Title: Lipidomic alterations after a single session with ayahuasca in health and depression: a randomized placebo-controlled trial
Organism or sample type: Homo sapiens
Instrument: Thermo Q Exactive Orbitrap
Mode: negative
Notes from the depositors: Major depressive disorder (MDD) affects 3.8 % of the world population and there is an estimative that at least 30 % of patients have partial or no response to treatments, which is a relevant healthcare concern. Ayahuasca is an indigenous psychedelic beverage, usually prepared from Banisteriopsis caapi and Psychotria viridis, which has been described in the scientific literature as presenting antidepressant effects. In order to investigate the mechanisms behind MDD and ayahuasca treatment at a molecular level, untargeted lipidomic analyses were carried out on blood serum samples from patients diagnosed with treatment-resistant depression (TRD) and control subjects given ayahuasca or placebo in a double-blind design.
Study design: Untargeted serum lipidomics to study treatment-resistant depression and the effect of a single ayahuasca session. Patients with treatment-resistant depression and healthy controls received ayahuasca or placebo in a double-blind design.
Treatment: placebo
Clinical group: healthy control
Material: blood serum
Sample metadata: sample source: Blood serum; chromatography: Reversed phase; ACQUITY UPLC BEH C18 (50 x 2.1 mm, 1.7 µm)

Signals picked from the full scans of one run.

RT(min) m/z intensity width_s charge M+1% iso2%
3.59 222.976 1.3e5 25 - - -
3.59 140.974 9.7e4 7 - - -
3.59 241.181 8.8e4 120 - - -
3.60 295.920 2.4e5 142 - - -
3.60 216.989 2.1e5 50 - - -
3.60 146.972 1.3e5 6 - - -
3.60 238.996 1.0e5 26 - - -
3.62 376.944 8.2e4 60 - - -
3.62 161.046 7.3e4 13 - - -
3.63 146.960 1.2e5 12 - - -
3.63 355.011 1.2e5 80 - - -
3.63 543.284 1.1e5 24 - - -
3.64 285.033 7.2e4 22 - - -
3.65 125.900 1.3e5 37 - - -
3.65 223.798 8.1e4 13 - - -
3.65 442.906 7.8e4 4 - - -
3.65 145.087 7.1e4 23 - - -
3.67 348.875 2.3e5 128 - - -
3.67 116.080 8.3e4 11 - - -
3.67 381.033 7.2e4 4 - - -
3.68 141.061 1.3e5 86 - - -
3.68 359.171 8.5e4 15 - - -
3.68 131.071 8.2e4 37 - - -
3.68 303.182 8.2e4 7 - - -
3.68 300.263 7.2e4 4 - - -
3.69 172.950 8.4e4 28 - - -
3.72 236.953 1.5e5 37 - - -
3.72 228.045 1.4e5 57 - - -
3.72 276.931 1.1e5 13 - - -
3.72 352.857 7.9e4 12 - - -
3.73 444.863 1.4e5 12 - - -
3.73 122.033 8.2e4 3 - - -
3.73 298.247 7.6e4 7 - - -
3.73 216.986 7.5e4 4 - - -
3.73 357.192 7.2e4 4 - - -
3.74 230.935 9.2e4 58 - - -
3.75 274.879 7.7e4 26 - - -
3.76 146.960 1.2e5 7 - - -
3.76 172.106 7.3e4 18 - - -
3.76 340.203 7.1e4 15 - - -
3.78 543.298 2.1e5 6 1 39 -
3.78 358.951 7.9e4 31 - - -
3.79 442.866 1.7e5 116 - - -
3.79 364.928 1.4e5 88 - - -
3.80 417.322 8.4e4 76 - - -
3.80 436.858 7.2e4 11 - - -
3.81 141.012 2.5e5 10 - - -
3.81 186.114 1.1e5 113 - - -
3.81 444.262 9.5e4 18 - - -
3.83 433.955 1.6e5 142 - - -
3.85 157.994 8.0e4 28 - - -
3.86 140.973 1.1e5 10 - - -
3.86 572.805 1.1e5 84 - - -
3.86 221.800 7.3e4 8 - - -
3.86 183.005 7.1e4 12 - - -
3.88 366.886 3.5e5 157 - - -
3.88 188.898 2.6e5 208 - - -
3.88 256.919 1.5e5 82 - - -
3.88 123.056 8.3e4 9 - - -
3.88 113.024 8.1e4 12 - - -
3.88 225.149 7.8e4 16 - - -
3.88 149.009 7.3e4 29 - - -
3.88 442.020 7.2e4 3 - - -
3.89 435.861 9.2e4 48 - - -
3.89 494.828 9.2e4 37 - - -
3.90 141.011 2.6e5 11 - - -
3.90 413.222 2.2e5 7 - - -
3.90 347.878 1.2e5 68 - - -
3.90 300.912 7.2e4 29 - - -
3.91 175.097 8.9e4 43 - - -
3.91 414.873 8.7e4 74 - - -
3.91 381.033 7.6e4 10 - - -
3.91 495.225 7.3e4 5 - - -
3.92 255.961 1.1e5 36 - - -
3.92 397.244 8.1e4 7 - - -
3.92 116.080 7.3e4 26 - - -
3.95 129.019 9.5e4 85 - - -
3.95 257.103 7.6e4 7 - - -
3.95 335.896 7.3e4 10 - - -
3.96 141.063 1.2e5 7 - - -
3.96 470.885 8.2e4 32 - - -
3.96 253.144 7.8e4 11 - - -
3.96 550.840 7.8e4 13 - - -
3.96 415.234 7.4e4 20 - - -
3.97 237.951 1.2e5 12 - - -
3.97 259.119 8.7e4 34 - - -
3.97 410.162 8.7e4 10 - - -
3.97 136.936 8.2e4 50 - - -
3.97 127.996 8.1e4 99 - - -
3.98 146.960 1.3e5 28 - - -
4.00 334.993 8.3e4 25 - - -
4.00 139.007 7.8e4 14 - - -
4.00 116.929 7.3e4 42 - - -
4.01 365.888 1.7e5 99 - - -
4.01 146.972 1.5e5 52 - - -
4.01 332.884 9.1e4 70 - - -
4.01 206.980 7.8e4 11 - - -
4.02 216.917 1.4e5 15 - - -
4.02 255.124 7.7e4 15 - - -
4.03 183.005 7.4e4 15 - - -
